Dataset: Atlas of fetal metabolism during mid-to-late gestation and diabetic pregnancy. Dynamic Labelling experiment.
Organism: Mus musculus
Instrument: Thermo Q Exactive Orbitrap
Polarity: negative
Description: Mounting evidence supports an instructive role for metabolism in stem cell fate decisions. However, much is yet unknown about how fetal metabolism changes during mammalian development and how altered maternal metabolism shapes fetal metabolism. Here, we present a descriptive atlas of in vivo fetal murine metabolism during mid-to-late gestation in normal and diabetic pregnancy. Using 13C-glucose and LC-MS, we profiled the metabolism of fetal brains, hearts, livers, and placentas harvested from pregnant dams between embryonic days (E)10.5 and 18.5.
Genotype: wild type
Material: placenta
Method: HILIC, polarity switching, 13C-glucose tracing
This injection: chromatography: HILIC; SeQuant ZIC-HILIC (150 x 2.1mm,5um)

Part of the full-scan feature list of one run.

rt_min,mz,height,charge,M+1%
3.10,265.0403,4.4e4,-,-
3.10,278.1137,3.5e4,-,-
3.10,222.0759,2.5e4,-,-
3.10,156.0110,2.3e4,-,-
3.10,226.0473,1.8e4,-,-
3.10,145.0128,1.8e4,-,-
3.10,238.0862,1.7e4,-,-
3.10,249.0542,1.6e4,-,-
3.10,292.1295,1.4e4,-,-
3.10,92.0240,1.0e4,-,-
3.10,233.9230,1.0e4,-,-
3.10,281.0882,9.8e3,-,-
3.10,194.0811,9.7e3,-,-
3.15,136.9900,7.5e4,-,-
3.15,208.9334,6.6e4,-,-
3.15,158.0444,3.0e4,-,-
3.15,210.9304,2.9e4,-,-
3.15,171.0761,2.7e4,-,-
3.15,286.9112,2.1e4,-,-
3.15,114.0546,1.8e4,-,-
3.15,267.1454,1.7e4,-,-
3.15,158.0597,1.7e4,-,-
3.15,186.0395,1.6e4,-,-
3.15,180.0654,9.2e3,-,-
3.20,217.1182,1.6e5,1,10
3.20,149.0455,3.9e4,-,-
3.20,248.0531,3.5e4,-,-
3.20,399.0565,1.6e4,-,-
3.20,108.0440,1.5e4,-,-
3.20,417.1783,1.3e4,-,-
3.20,310.1148,1.3e4,-,-
3.20,236.0920,1.3e4,-,-
3.20,167.0447,1.2e4,-,-
3.20,227.0560,1.2e4,-,-
3.20,99.0186,1.1e4,-,-
3.20,177.0758,9.7e3,-,-
3.20,123.0437,9.3e3,-,-
3.20,155.0811,9.0e3,-,-
3.20,197.0810,8.8e3,-,-
3.26,179.0337,6.2e4,-,-
